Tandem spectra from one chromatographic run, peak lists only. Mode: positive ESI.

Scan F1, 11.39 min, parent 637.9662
• 173.1539 — 100
• 174.1568 — 36
• 231.1929 — 47

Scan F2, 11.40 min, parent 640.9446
• 173.1536 — 8
• 174.1572 — 5
• 640.9432 — 100

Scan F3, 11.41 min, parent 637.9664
• 115.0774 — 18
• 115.1125 — 26
• 117.0926 — 50
• 173.1516 — 100
• 174.1570 — 22
• 175.1312 — 16
• 185.1328 — 23
• 231.1931 — 54
• 233.1760 — 19
• 255.1502 — 20
• 289.2485 — 22
• 369.2590 — 25
• 371.2416 — 20
• 387.2666 — 15
• 427.2991 — 15
• 429.2790 — 27
• 621.4205 — 16

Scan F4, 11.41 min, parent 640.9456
• 173.1554 — 6
• 174.1604 — 2
• 231.1926 — 2
• 311.2133 — 2
• 313.1995 — 1
• 371.2372 — 3
• 430.2823 — 2
• 447.2871 — 2
• 640.9451 — 100

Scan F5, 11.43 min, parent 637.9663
• 115.1120 — 16
• 117.0921 — 22
• 173.1525 — 100
• 174.1565 — 16
• 175.1348 — 11
• 185.1308 — 16
• 214.1543 — 11
• 231.1924 — 34
• 232.2016 — 8
• 233.1723 — 16
• 255.1532 — 8
• 289.2369 — 7
• 311.2187 — 8
• 313.1948 — 9
• 347.2766 — 7
• 369.2562 — 23
• 370.2688 — 7
• 371.2364 — 15
• 387.2722 — 12
• 389.2535 — 11
• 427.3060 — 8
• 429.2830 — 16
• 487.3207 — 9
• 503.3470 — 9
• 561.3934 — 8
• 601.4359 — 7
• 603.3931 — 7
• 621.4214 — 10

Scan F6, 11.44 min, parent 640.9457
• 115.1116 — 1
• 173.1524 — 5
• 214.1514 — 1
• 231.1958 — 2
• 369.2597 — 1
• 371.2356 — 1
• 387.2764 — 1
• 429.2772 — 1
• 430.2830 — 1
• 447.2990 — 1
• 485.3442 — 1
• 487.3283 — 1
• 545.3730 — 1
• 639.3890 — 1
• 640.9453 — 100

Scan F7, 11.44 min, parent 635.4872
• 115.1122 — 23
• 117.0932 — 28
• 173.1530 — 100
• 174.1564 — 12
• 175.1321 — 12
• 185.1313 — 18
• 214.1559 — 11
• 231.1935 — 23
• 233.1739 — 15
• 234.1759 — 6
• 255.1547 — 5
• 289.2342 — 8
• 291.2198 — 6
• 311.2147 — 6
• 369.2645 — 11
• 371.2425 — 15
• 387.2710 — 6
• 427.3017 — 7
• 429.2819 — 13
• 447.2877 — 7
• 485.3490 — 5
• 487.3230 — 7
• 503.3447 — 6
• 543.3900 — 7
• 545.3608 — 6
• 561.3995 — 5
• 601.4220 — 7
• 621.4195 — 10

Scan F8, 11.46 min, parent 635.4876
• 115.0762 — 5
• 115.1116 — 42
• 117.0916 — 29
• 159.1388 — 5
• 173.1529 — 100
• 174.1560 — 12
• 175.1314 — 15
• 185.1339 — 14
• 214.1525 — 7
• 231.1943 — 23
• 233.1731 — 10
• 234.1774 — 5
• 255.1547 — 5
• 289.2359 — 8
• 311.2151 — 10
• 369.2609 — 11
• 371.2404 — 17
• 387.2703 — 5
• 427.3018 — 8
• 429.2825 — 15
• 430.2845 — 7
• 445.3085 — 5
• 485.3412 — 5
• 487.3255 — 6
• 503.3555 — 7
• 545.3650 — 7
• 561.3903 — 5
• 619.4418 — 5

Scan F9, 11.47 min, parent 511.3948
• 171.1354 — 6
• 511.3945 — 100

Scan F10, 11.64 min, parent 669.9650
• 115.1146 — 9
• 173.1509 — 17
• 231.1904 — 6
• 669.9612 — 100

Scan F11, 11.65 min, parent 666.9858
• 115.1105 — 26
• 117.0913 — 23
• 173.1518 — 100
• 174.1565 — 22
• 175.1319 — 20
• 231.1958 — 22
• 233.1738 — 18
• 369.2559 — 12
• 371.2436 — 12
• 389.2418 — 12
• 427.2949 — 14
• 429.2804 — 14

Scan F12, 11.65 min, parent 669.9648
• 115.1119 — 3
• 173.1510 — 6
• 231.1918 — 3
• 311.2240 — 3
• 369.2569 — 4
• 487.3221 — 2
• 669.9635 — 100

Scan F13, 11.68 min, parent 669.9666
• 115.1122 — 3
• 117.0887 — 2
• 173.1521 — 5
• 174.1553 — 2
• 185.1312 — 1
• 214.1538 — 2
• 231.1928 — 2
• 312.2159 — 1
• 369.2599 — 2
• 370.2682 — 2
• 371.2454 — 1
• 429.2842 — 2
• 445.3021 — 1
• 503.3569 — 1
• 621.4174 — 1
• 669.9650 — 100

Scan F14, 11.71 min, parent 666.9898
• 115.1118 — 34
• 117.0912 — 25
• 159.1389 — 6
• 173.1532 — 100
• 174.1573 — 10
• 175.1311 — 9
• 185.1335 — 18
• 214.1538 — 12
• 231.1945 — 18
• 232.1999 — 8
• 233.1739 — 7
• 289.2316 — 8
• 311.2144 — 6
• 369.2571 — 12
• 370.2553 — 5
• 371.2387 — 11
• 387.2725 — 9
• 427.3030 — 7
• 429.2823 — 15
• 447.2930 — 6
• 485.3426 — 6
• 487.3225 — 5
• 488.3249 — 7
• 503.3551 — 8
• 543.3854 — 11
• 545.3625 — 6
• 601.4250 — 5
• 621.4193 — 6

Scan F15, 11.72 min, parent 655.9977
• 115.1123 — 25
• 117.0920 — 11
• 173.1534 — 100
• 175.1316 — 21
• 176.1375 — 5
• 185.1320 — 7
• 231.1948 — 11
• 232.1977 — 4
• 233.1767 — 12
• 255.1576 — 12
• 289.2343 — 5
• 291.2208 — 6
• 311.2122 — 8
• 331.2062 — 6
• 347.2793 — 7
• 369.2552 — 7
• 371.2386 — 9
• 387.2665 — 9
• 388.2731 — 5
• 427.3033 — 12
• 429.2796 — 10
• 445.3081 — 5
• 446.3152 — 5
• 485.3427 — 9
• 503.3592 — 4
• 543.3853 — 8

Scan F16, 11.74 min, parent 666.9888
• 115.1122 — 35
• 116.1161 — 7
• 117.0920 — 13
• 173.1532 — 100
• 174.1582 — 9
• 175.1318 — 15
• 185.1327 — 22
• 214.1532 — 14
• 231.1949 — 33
• 233.1756 — 13
• 289.2389 — 9
• 311.2177 — 10
• 331.2024 — 5
• 347.2772 — 6
• 369.2591 — 15
• 371.2389 — 14
• 387.2740 — 10
• 429.2849 — 14
• 445.3151 — 6
• 485.3396 — 7
• 487.3206 — 9
• 503.3596 — 6
• 563.3741 — 7
• 601.4251 — 6

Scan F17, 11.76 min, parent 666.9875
• 115.1126 — 29
• 117.0911 — 16
• 173.1526 — 100
• 174.1561 — 9
• 175.1313 — 9
• 185.1337 — 13
• 214.1546 — 10
• 231.1949 — 18
• 233.1743 — 8
• 289.2347 — 7
• 311.2169 — 9
• 369.2611 — 9
• 371.2397 — 13
• 372.2426 — 5
• 387.2673 — 6
• 427.2990 — 8
• 429.2845 — 13
• 485.3405 — 5
• 487.3214 — 5
• 488.3286 — 5
• 503.3492 — 5
• 543.3838 — 8
• 545.3691 — 5
• 601.4297 — 6
• 619.4341 — 7
• 621.4250 — 6
• 659.4676 — 5

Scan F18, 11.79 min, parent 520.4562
• 171.1366 — 100
• 172.1407 — 12
• 185.1512 — 14

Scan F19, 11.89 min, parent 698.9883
• 115.1120 — 4
• 173.1526 — 12
• 231.1922 — 4
• 387.2816 — 4
• 485.3429 — 3
• 487.3268 — 3
• 697.4780 — 3
• 698.9894 — 100

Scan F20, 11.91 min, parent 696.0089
• 115.1117 — 26
• 117.0925 — 15
• 173.1537 — 100
• 174.1561 — 17
• 175.1332 — 27
• 214.1525 — 21
• 231.1933 — 45
• 233.1747 — 20
• 289.2292 — 11
• 311.2143 — 15
• 387.2710 — 12
• 429.2834 — 15
• 445.3102 — 13
• 487.3177 — 11

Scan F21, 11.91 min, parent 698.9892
• 115.1127 — 3
• 117.0912 — 2
• 173.1524 — 12
• 174.1566 — 4
• 185.1311 — 3
• 231.1981 — 3
• 371.2336 — 3
• 430.2828 — 3
• 698.9884 — 100

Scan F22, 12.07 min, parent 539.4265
• 537.5782 — 3
• 539.4268 — 100

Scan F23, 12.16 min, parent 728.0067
• 173.1540 — 15
• 185.1325 — 5
• 231.1948 — 7
• 243.1862 — 5
• 728.0095 — 100

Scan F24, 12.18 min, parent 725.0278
• 115.1103 — 44
• 117.0913 — 30
• 173.1527 — 100
• 174.1541 — 22
• 175.1338 — 18
• 185.1318 — 41
• 214.1533 — 27
• 231.1931 — 43
• 233.1714 — 17
• 289.2325 — 14
• 291.2168 — 17
• 371.2437 — 25
• 387.2720 — 16
• 429.2809 — 16
• 487.3142 — 19
• 561.3940 — 15

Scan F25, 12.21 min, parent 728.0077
• 115.1112 — 11
• 173.1532 — 14
• 174.1549 — 2
• 185.1298 — 2
• 214.1507 — 3
• 231.1915 — 3
• 311.2101 — 2
• 370.2615 — 2
• 371.2368 — 2
• 387.2679 — 2
• 388.2692 — 2
• 427.2998 — 3
• 429.2755 — 3
• 445.3111 — 3
• 485.3408 — 3
• 561.4033 — 4
• 728.0055 — 100

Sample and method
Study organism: Homo sapiens
Instrument: maXis
Material: child mattress dust
Health: no asthma
Title: Mattress Dust
Repository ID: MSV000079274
